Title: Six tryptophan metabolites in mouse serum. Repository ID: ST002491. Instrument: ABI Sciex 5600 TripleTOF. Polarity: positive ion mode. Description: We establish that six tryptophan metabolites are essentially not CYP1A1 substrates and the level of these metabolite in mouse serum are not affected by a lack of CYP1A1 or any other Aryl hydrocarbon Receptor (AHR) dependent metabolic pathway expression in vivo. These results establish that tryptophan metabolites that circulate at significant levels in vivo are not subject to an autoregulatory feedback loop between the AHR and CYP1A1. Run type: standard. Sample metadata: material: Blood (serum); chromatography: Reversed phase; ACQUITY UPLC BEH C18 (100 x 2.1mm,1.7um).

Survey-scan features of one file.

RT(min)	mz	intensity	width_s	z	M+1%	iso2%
11.64	55.0080	2.8e2	78	-	-	-
11.68	425.1711	9.4e1	14	-	-	-
11.72	234.0969	1.5e2	45	-	-	-
11.72	459.2573	1.2e2	67	-	-	-
11.72	209.1529	1.1e2	12	-	-	-
11.72	235.1325	1.1e2	19	-	-	-
11.72	109.9446	8.2e1	21	-	-	-
11.76	341.1589	4.4e2	14	-	-	-
11.76	569.3435	4.1e2	21	-	-	-
11.76	367.1729	3.7e2	24	-	-	-
11.76	279.1583	3.5e2	12	-	-	-
11.76	311.1472	3.4e2	14	-	-	-
11.76	388.2536	3.4e2	31	-	-	-
11.76	385.2182	3.1e2	14	-	-	-
11.76	301.1454	2.5e2	12	-	-	-
11.76	334.2049	2.3e2	17	-	-	-
11.76	327.0794	2.3e2	31	-	-	-
11.76	467.3228	2.3e2	10	-	-	-
11.76	253.1077	2.3e2	14	-	-	-
11.76	367.2135	2.1e2	24	-	-	-
11.76	396.2600	2.0e2	12	-	-	-
11.76	595.2623	1.9e2	14	-	-	-
11.76	163.0764	1.8e2	55	-	-	-
11.76	356.2835	1.6e2	14	-	-	-
11.76	454.3044	1.2e2	14	-	-	-
11.76	323.1801	1.1e2	26	-	-	-
11.76	323.1475	1.0e2	26	-	-	-
11.76	177.0912	7.6e1	12	-	-	-
11.76	148.9315	6.1e1	12	-	-	-
11.80	211.1694	4.0e2	21	-	-	-
11.80	313.1544	3.4e2	17	-	-	-
11.80	266.1517	2.7e2	24	-	-	-
11.80	227.1252	1.9e2	17	-	-	-
11.80	75.0436	6.5e1	26	-	-	-
11.84	273.2542	2.5e2	55	-	-	-
11.84	445.2768	1.1e2	38	-	-	-
11.84	239.1621	1.0e2	24	-	-	-
11.88	268.1874	3.2e2	17	-	-	-
11.88	175.1481	1.4e2	31	-	-	-
11.88	130.1591	8.4e1	43	-	-	-
11.88	265.1767	7.9e1	19	-	-	-
11.92	158.1536	1.0e3	10	-	-	-
11.92	479.2924	2.2e2	19	-	-	-
11.92	253.9111	1.2e2	14	-	-	-
11.92	412.2891	1.1e2	36	-	-	-
11.92	179.1062	1.1e2	43	-	-	-
11.92	291.1572	1.1e2	14	-	-	-
11.92	223.9885	1.0e2	26	-	-	-
11.92	125.0940	9.6e1	17	-	-	-
11.92	87.9361	9.1e1	100	-	-	-
11.92	274.1696	9.1e1	12	-	-	-
11.92	153.0549	9.0e1	12	-	-	-
11.92	297.1680	8.6e1	14	-	-	-
11.96	217.1055	5.5e2	67	-	-	-
11.96	215.1254	4.7e2	162	-	-	-
11.96	193.1583	4.4e2	19	-	-	-
11.96	123.0977	2.4e2	48	-	-	-
11.96	384.2980	2.4e2	17	-	-	-
11.96	213.1487	2.4e2	14	-	-	-
11.96	445.2384	2.2e2	14	-	-	-
11.96	279.1907	2.0e2	17	-	-	-
11.96	356.2785	2.0e2	31	-	-	-
11.96	522.3490	1.9e2	21	-	-	-
11.96	287.1444	1.9e2	21	-	-	-
11.96	221.1530	1.8e2	21	-	-	-
11.96	453.3086	1.8e2	38	-	-	-
11.96	293.1740	1.7e2	21	-	-	-
11.96	271.1168	1.6e2	26	-	-	-
11.96	525.3614	1.6e2	24	-	-	-
11.96	80.0493	1.4e2	133	-	-	-
11.96	265.1429	1.3e2	36	-	-	-
11.96	249.1851	1.2e2	29	-	-	-
11.96	355.1099	1.2e2	24	-	-	-
11.96	134.0809	1.1e2	76	-	-	-
11.96	293.1342	1.1e2	26	-	-	-
11.96	483.3524	9.1e1	43	-	-	-
11.96	101.9639	9.1e1	12	-	-	-
11.96	209.1158	8.0e1	43	-	-	-
11.96	56.9645	7.3e1	14	-	-	-
11.96	109.1009	7.2e1	17	-	-	-
12.00	542.3227	2.1e2	31	-	-	-
12.00	257.0740	1.6e2	14	-	-	-
12.00	139.9870	1.1e2	17	-	-	-
12.00	70.9907	8.4e1	88	-	-	-
12.04	256.0809	8.3e1	17	-	-	-
12.08	225.1475	2.6e2	19	-	-	-
12.08	277.1416	1.6e2	45	-	-	-
12.12	227.1649	3.3e2	12	-	-	-
12.12	285.2798	1.3e2	24	-	-	-
12.12	454.3017	1.2e2	21	-	-	-
12.12	215.0883	9.5e1	14	-	-	-
12.16	281.0517	7.3e2	7	-	-	-
12.16	417.2451	6.3e2	10	-	-	-
12.16	432.2764	4.1e2	38	-	-	-
12.16	476.3082	3.5e2	12	-	-	-
12.16	277.1790	2.9e2	12	-	-	-
12.16	299.1846	2.9e2	26	-	-	-
12.16	395.2618	2.5e2	26	-	-	-
12.16	138.9778	2.4e2	38	-	-	-
12.16	279.0960	2.4e2	52	-	-	-
12.16	437.2371	2.3e2	33	-	-	-
12.16	193.1225	1.8e2	21	-	-	-
12.16	465.2153	1.7e2	14	-	-	-
12.16	78.9988	1.7e2	95	-	-	-
12.16	368.2693	1.6e2	52	-	-	-
12.16	223.1329	1.5e2	40	-	-	-
12.20	339.0550	7.9e2	7	-	-	-
12.20	393.2117	2.8e2	12	-	-	-
12.20	349.1939	2.8e2	38	-	-	-
12.20	512.3476	2.7e2	33	-	-	-
12.20	320.1672	2.1e2	14	-	-	-
12.20	341.1943	2.1e2	26	-	-	-
12.20	371.2050	2.0e2	78	-	-	-
12.20	325.1593	2.0e2	12	-	-	-
12.20	369.1935	1.9e2	64	-	-	-
12.20	427.2510	1.8e2	24	-	-	-
12.20	307.1526	1.5e2	29	-	-	-
12.20	251.1256	1.4e2	14	-	-	-
12.20	123.9663	1.2e2	19	-	-	-
12.24	308.2053	1.9e2	29	-	-	-
12.28	288.2545	3.1e2	19	-	-	-
12.32	287.1498	7.8e2	21	-	-	-
12.32	294.2036	4.3e2	10	-	-	-
12.32	293.2021	2.6e2	33	-	-	-
12.36	431.2636	6.4e2	40	-	-	-
12.36	113.0592	5.7e2	12	-	-	-
12.36	333.2056	3.8e2	52	-	-	-
12.36	313.1435	3.4e2	10	-	-	-
12.36	423.2406	3.4e2	19	-	-	-
12.36	453.3054	3.1e2	14	-	-	-
12.36	301.1604	3.0e2	17	-	-	-
12.36	427.3088	2.9e2	17	-	-	-
12.36	261.1314	2.8e2	24	-	-	-
12.36	426.3084	2.6e2	29	-	-	-
12.36	191.1062	2.3e2	12	-	-	-
12.36	191.1264	2.1e2	33	-	-	-
12.36	243.8839	1.3e2	38	-	-	-
12.40	279.1582	2.9e2	17	-	-	-
12.40	412.2773	2.2e2	26	-	-	-
12.44	325.2005	3.6e2	33	-	-	-
12.44	267.1585	2.9e2	48	-	-	-
12.47	485.2370	1.1e3	19	1	38	-
12.47	184.0578	2.9e2	76	-	-	-
12.51	524.3068	7.3e2	24	-	-	-
12.51	529.2641	4.4e2	21	-	-	-
12.51	476.3145	4.2e2	14	-	-	-
12.51	301.1648	3.4e2	26	-	-	-
12.51	479.2240	2.2e2	21	-	-	-
12.51	567.2660	2.2e2	17	-	-	-
12.55	774.5653	7.1e2	14	-	-	-
12.55	413.2664	6.5e2	33	-	-	-
12.55	239.1633	6.0e2	14	-	-	-
12.55	354.1615	5.0e2	31	-	-	-
12.55	241.1047	4.8e2	57	-	-	-
12.55	193.1584	4.3e2	24	-	-	-
12.55	415.2538	4.2e2	40	-	-	-
12.55	269.1370	4.2e2	17	-	-	-
12.55	365.1928	3.8e2	10	-	-	-
12.55	329.1585	3.6e2	59	-	-	-
12.55	858.5000	2.9e2	21	-	-	-
12.55	846.5471	2.7e2	14	-	-	-
12.55	316.1863	2.4e2	19	-	-	-
12.55	368.2649	2.2e2	17	-	-	-
12.55	197.1541	2.1e2	36	-	-	-
12.55	265.1791	1.7e2	21	-	-	-
12.59	349.2002	6.4e2	26	-	-	-
12.59	798.5612	3.6e2	21	-	-	-
12.59	425.1670	2.2e2	24	-	-	-
12.59	100.9560	2.2e2	105	-	-	-
12.63	351.2152	7.7e2	48	-	-	-
12.63	277.1788	4.2e2	14	-	-	-
12.63	839.5193	3.4e2	19	-	-	-
12.67	570.3505	5.0e2	21	-	-	-
12.67	307.1898	4.0e2	26	-	-	-
12.67	321.2062	2.0e2	19	-	-	-
12.71	798.5322	7.8e2	19	-	-	-
12.71	387.2359	4.8e2	45	-	-	-
12.71	595.2546	4.3e2	38	-	-	-
12.71	323.1832	3.8e2	24	-	-	-
12.71	138.9774	3.3e2	14	-	-	-
12.71	269.2102	2.4e2	19	-	-	-
12.75	311.1857	1.3e3	14	-	-	-
12.75	874.5544	6.1e2	21	-	-	-
12.75	128.9555	3.4e2	29	-	-	-
12.75	498.3540	2.7e2	19	-	-	-
12.75	311.1433	2.4e2	19	-	-	-
12.79	850.5507	5.7e2	26	-	-	-
12.79	367.2683	3.7e2	45	-	-	-
12.79	475.2878	3.2e2	33	-	-	-
12.83	783.0665	5.8e2	12	-	-	-
12.83	819.5869	5.6e2	26	-	-	-
12.83	339.2142	5.4e2	17	-	-	-
12.83	519.3238	2.7e2	10	-	-	-
12.87	838.5111	1.4e3	45	-	-	-
12.87	802.5935	5.1e2	21	-	-	-
12.87	235.1678	4.8e2	31	-	-	-
12.87	309.2268	4.4e2	12	-	-	-
12.87	311.2213	3.8e2	38	-	-	-
12.87	253.1800	3.6e2	29	-	-	-
12.91	829.5516	7.4e2	10	-	-	-
